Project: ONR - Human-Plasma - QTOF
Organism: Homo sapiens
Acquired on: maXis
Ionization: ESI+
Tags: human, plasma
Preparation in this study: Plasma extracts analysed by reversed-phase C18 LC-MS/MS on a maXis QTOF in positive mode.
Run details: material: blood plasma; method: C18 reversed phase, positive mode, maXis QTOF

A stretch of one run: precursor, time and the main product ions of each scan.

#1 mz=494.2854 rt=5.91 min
105.074; 44
330.280; 47
458.263; 59
476.271; 46
494.284; 1000

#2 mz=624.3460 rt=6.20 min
255.211; 119
256.214; 22
273.221; 25
289.943; 11
331.955; 12
351.959; 13
393.971; 33
413.977; 19
415.974; 17
449.254; 18
455.986; 25
475.994; 33
477.989; 58
540.005; 121
541.009; 17
558.017; 45
622.029; 1000

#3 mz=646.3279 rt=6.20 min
139.009; 13
179.066; 19
199.024; 47
209.081; 13
217.033; 24
433.274; 15
451.281; 140
452.286; 71
469.293; 1000
470.298; 347
471.301; 55
472.291; 13
511.311; 44
512.306; 14
644.016; 32
646.329; 126

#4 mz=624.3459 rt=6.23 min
255.211; 74
256.215; 16
273.221; 19
331.954; 14
351.960; 12
393.971; 29
413.977; 19
415.974; 16
449.252; 11
455.986; 26
475.993; 25
477.989; 46
540.006; 124
541.009; 16
558.017; 40
622.029; 1000

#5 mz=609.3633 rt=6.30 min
194.115; 81
204.951; 50
255.212; 468
256.212; 45
273.220; 123
397.318; 67
437.196; 1000
438.206; 185
439.199; 56
449.253; 120
511.115; 76
512.121; 48
513.113; 159
514.119; 45
529.130; 57
571.079; 50
591.345; 51

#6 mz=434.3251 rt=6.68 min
121.099; 45
431.298; 1000
432.304; 410

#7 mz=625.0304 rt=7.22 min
331.954; 13
351.961; 11
393.970; 25
413.976; 16
415.971; 15
455.987; 20
475.992; 23
477.989; 49
540.007; 109
541.008; 15
558.016; 35
622.029; 1000
623.031; 187

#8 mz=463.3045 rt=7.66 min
165.089; 72
237.110; 56
343.223; 135
345.237; 95
377.200; 52
391.239; 40
463.304; 1000

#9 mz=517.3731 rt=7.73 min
237.108; 34
343.223; 35
446.229; 206
447.235; 33
517.371; 1000

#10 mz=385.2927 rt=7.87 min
84.049; 32
297.283; 48
324.326; 113
337.201; 43
343.218; 39
348.291; 37
355.220; 49
356.214; 40
385.292; 1000

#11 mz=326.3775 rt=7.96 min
186.223; 233
197.076; 43
326.380; 1000

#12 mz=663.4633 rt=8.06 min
311.298; 58
343.222; 110
344.228; 48
345.241; 71
453.127; 59
663.464; 1000

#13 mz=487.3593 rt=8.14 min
245.224; 23
487.359; 1000

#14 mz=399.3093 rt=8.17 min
95.081; 29
283.262; 38
311.295; 101
343.223; 132
379.310; 29
399.309; 1000

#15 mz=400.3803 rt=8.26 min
71.086; 25
107.085; 34
283.264; 73
311.295; 1000
312.294; 174
400.381; 51

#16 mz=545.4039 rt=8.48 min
298.355; 35
331.222; 32
371.156; 36
371.244; 39
372.257; 37
545.402; 1000

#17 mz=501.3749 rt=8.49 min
119.085; 27
498.283; 50
499.293; 30
499.371; 26
501.376; 1000

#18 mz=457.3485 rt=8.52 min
95.086; 27
135.113; 26
331.208; 35
343.221; 178
345.239; 45
457.351; 1000

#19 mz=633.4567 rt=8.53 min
343.220; 168
345.236; 131
519.268; 80
631.452; 50
633.453; 1000

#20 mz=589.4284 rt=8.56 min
123.045; 57
287.195; 48
343.216; 42
345.238; 62
519.262; 69
587.551; 120
589.426; 1000

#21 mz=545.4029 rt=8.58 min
196.863; 29
345.238; 31
543.313; 30
545.403; 1000

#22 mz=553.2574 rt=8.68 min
298.347; 28
419.182; 50
550.628; 1000
551.632; 457
553.255; 516

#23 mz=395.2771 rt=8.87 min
116.975; 51
118.969; 33
123.118; 32
131.003; 39
142.122; 33
143.000; 46
152.993; 31
155.003; 38
155.035; 36
156.978; 35
158.995; 115
167.036; 48
170.995; 86
171.030; 35
172.992; 73
173.009; 136
174.989; 125
177.004; 65
181.050; 57
183.044; 38
184.985; 84
185.010; 92
187.005; 34
187.023; 64
189.007; 132
191.000; 33
199.000; 122
199.024; 73
201.148; 78
209.077; 68
213.046; 33
229.179; 73
313.165; 94
331.180; 52
349.186; 46
395.278; 1000

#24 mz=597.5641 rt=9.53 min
73.042; 56
95.084; 63
111.114; 54
117.036; 60
121.059; 55
123.040; 203
137.056; 85
179.076; 53
181.084; 101
193.082; 52
197.083; 67
207.097; 53
211.094; 89
237.105; 86
239.092; 83
255.121; 52
267.119; 138
277.143; 65
279.122; 58
283.047; 54
283.115; 83
285.008; 75
287.003; 64
293.174; 53
301.065; 72
307.156; 57
314.294; 72
341.156; 55
344.978; 53
345.281; 55
351.176; 56
358.065; 64
579.552; 70
580.563; 93
595.307; 81
597.566; 1000

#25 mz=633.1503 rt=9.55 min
73.047; 12
149.047; 15
167.057; 14
195.097; 13
207.035; 22
209.028; 12
209.077; 13
223.063; 56
224.063; 38
225.048; 27
226.043; 13
227.041; 16
255.132; 12
267.998; 16
268.995; 21
281.047; 14
283.051; 16
285.010; 44
286.012; 13
287.011; 28
299.059; 59
300.060; 27
301.062; 34
355.071; 80
356.070; 77
357.064; 109
358.071; 29
359.029; 15
359.061; 18
361.027; 33
371.103; 20
373.097; 23
431.083; 18
631.320; 14
631.477; 14
633.149; 1000

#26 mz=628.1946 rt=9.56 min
73.047; 86
149.045; 31
167.054; 52
207.032; 83
223.064; 550
224.065; 182
225.043; 282
226.043; 58
266.999; 215
267.997; 51
281.052; 167
285.010; 267
286.012; 102
297.080; 52
298.088; 42
299.062; 348
300.064; 96
301.059; 70
341.017; 95
342.016; 31
355.070; 1000
356.072; 380
357.066; 207
359.028; 180
360.030; 74
361.027; 35
371.101; 226
372.103; 72
373.093; 74
374.092; 33
429.085; 126
430.093; 38
431.086; 44
445.121; 44
446.119; 31
625.033; 48

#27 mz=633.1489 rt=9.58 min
149.042; 35
184.887; 34
223.067; 80
224.063; 44
225.052; 49
267.002; 34
281.052; 25
283.053; 31
285.011; 49
286.008; 26
287.015; 37
299.063; 40
300.061; 33
301.064; 75
311.300; 31
355.071; 55
356.068; 86
357.068; 167
358.071; 26
360.031; 32
361.028; 36
372.098; 31
431.088; 36
631.440; 28
633.151; 1000

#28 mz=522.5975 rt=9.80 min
184.887; 35
522.597; 1000

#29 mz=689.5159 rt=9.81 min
179.067; 52
284.809; 58
686.438; 57
689.518; 1000

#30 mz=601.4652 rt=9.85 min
184.892; 55
185.084; 39
193.083; 53
196.863; 53
601.465; 1000

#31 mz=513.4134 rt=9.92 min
80.947; 49
184.887; 102
242.850; 49
256.261; 74
513.413; 1000

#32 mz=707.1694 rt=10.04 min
73.047; 15
82.944; 8
149.041; 10
167.057; 10
197.078; 9
223.062; 44
224.060; 21
225.058; 12
267.000; 14
268.993; 13
281.051; 19
282.052; 12
283.046; 26
285.011; 40
286.009; 26
287.006; 14
299.060; 40
300.061; 25
301.060; 32
341.020; 14
342.018; 17
343.014; 23
355.069; 68
356.070; 64
357.068; 87
358.064; 36
359.028; 22
360.030; 28
361.028; 32
362.025; 12
371.095; 14
372.102; 13
373.102; 34
430.091; 15
431.086; 24
707.169; 1000

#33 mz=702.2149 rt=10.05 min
73.047; 74
147.062; 51
149.045; 113
167.054; 46
207.032; 74
223.063; 434
224.064; 92
225.042; 124
266.999; 102
281.050; 190
282.055; 43
283.050; 40
285.009; 190
286.012; 92
287.008; 51
297.083; 121
298.082; 42
299.062; 317
300.061; 87
301.065; 48
341.018; 190
342.020; 50
355.071; 1000
356.071; 328
357.067; 154
358.072; 62
359.028; 286
360.029; 145
361.028; 58
371.102; 287
372.103; 133
373.092; 51
429.089; 251
430.089; 142
431.089; 93
445.117; 81

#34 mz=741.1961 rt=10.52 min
73.047; 66
147.065; 296
149.045; 329
167.056; 344
197.077; 50
207.033; 92
221.083; 238
225.042; 266
239.095; 271
240.097; 93
241.090; 59
266.998; 93
281.051; 499
282.051; 162
283.048; 88
285.011; 66
295.104; 50
299.062; 1000
300.062; 319
301.059; 181
326.971; 74
341.018; 375
342.020; 101
344.976; 186
355.068; 198
356.072; 57
357.073; 77
359.027; 553
360.027; 266
361.029; 121
415.039; 328
416.038; 170
417.033; 107
429.088; 101
430.087; 95
503.105; 64

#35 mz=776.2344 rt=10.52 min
73.047; 41
147.065; 48
149.045; 55
167.055; 41
209.077; 52
223.063; 331
224.064; 67
225.044; 113
239.094; 69
266.998; 85
281.053; 132
282.056; 96
284.816; 37
285.009; 221
286.012; 47
297.083; 104
298.084; 56
299.062; 419
300.064; 67
301.057; 75
341.019; 166
342.020; 112
355.069; 1000
356.069; 372
357.067; 179
359.029; 307
360.026; 113
361.028; 61
371.100; 374
372.103; 132
373.098; 48
429.088; 231
430.090; 96
431.081; 36
445.121; 106
446.118; 37

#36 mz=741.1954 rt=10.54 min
147.065; 239
149.043; 445
150.047; 115
167.054; 316
207.035; 63
209.078; 58
221.083; 216
222.083; 95
225.043; 160
239.094; 322
240.094; 68
267.001; 85
281.051; 662
282.053; 145
283.046; 124
285.011; 124
299.062; 1000
300.061; 250
301.058; 178
302.063; 72
326.965; 147
328.960; 62
341.018; 253
342.020; 134
344.975; 275
355.070; 307
356.065; 62
359.029; 465
360.029; 205
361.019; 75
415.034; 328
416.039; 187
417.031; 94
429.091; 138
430.084; 100
503.100; 70

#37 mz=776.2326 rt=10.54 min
147.065; 45
149.044; 65
223.063; 253
224.068; 58
225.058; 52
239.090; 62
267.000; 117
281.051; 198
283.048; 56
285.011; 109
286.015; 60
287.006; 60
297.085; 92
299.060; 344
300.059; 87
301.060; 56
341.018; 201
342.024; 54
343.018; 84
355.068; 1000
356.069; 388
357.069; 199
359.030; 296
360.029; 135
362.027; 51
371.101; 321
372.102; 147
373.095; 43
415.040; 48
429.089; 260
430.089; 137
431.088; 82
445.119; 89
446.123; 41
503.104; 53
505.101; 50

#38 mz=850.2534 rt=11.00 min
91.056; 45
147.065; 51
149.044; 59
167.056; 62
223.064; 271
225.047; 40
239.095; 66
266.998; 90
281.053; 156
282.049; 40
285.010; 112
286.006; 44
287.008; 62
297.085; 82
298.079; 40
299.062; 390
300.060; 157
301.057; 71
341.021; 168
342.020; 61
343.010; 52
355.071; 1000
356.070; 375
357.069; 211
358.069; 39
359.029; 290
360.030; 131
361.025; 70
371.100; 500
372.101; 184
373.098; 92
415.032; 73
429.087; 281
430.090; 118
431.082; 114
445.120; 106

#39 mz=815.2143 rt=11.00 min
73.046; 69
137.056; 63
147.064; 65
149.044; 260
167.056; 226
207.033; 63
221.084; 333
222.086; 71
225.043; 196
239.096; 391
240.098; 137
266.999; 174
281.051; 329
282.050; 110
283.052; 74
283.115; 93
285.009; 235
299.062; 379
300.061; 126
301.060; 163
311.143; 98
329.157; 83
341.017; 136
342.024; 68
343.012; 79
344.975; 83
355.070; 1000
356.070; 176
357.069; 274
359.031; 222
360.033; 60
373.087; 89
415.034; 195
417.033; 69
418.993; 98
489.075; 60

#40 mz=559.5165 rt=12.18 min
107.967; 36
123.041; 114
151.072; 26
163.002; 23
177.085; 21
179.103; 38
181.082; 54
191.070; 22
191.104; 23
195.101; 30
197.076; 35
209.080; 26
221.149; 23
223.100; 34
237.107; 27
255.124; 39
267.120; 34
271.118; 31
281.130; 21
295.115; 33
295.148; 30
309.166; 29
445.332; 27
557.442; 36
557.495; 23
559.518; 1000
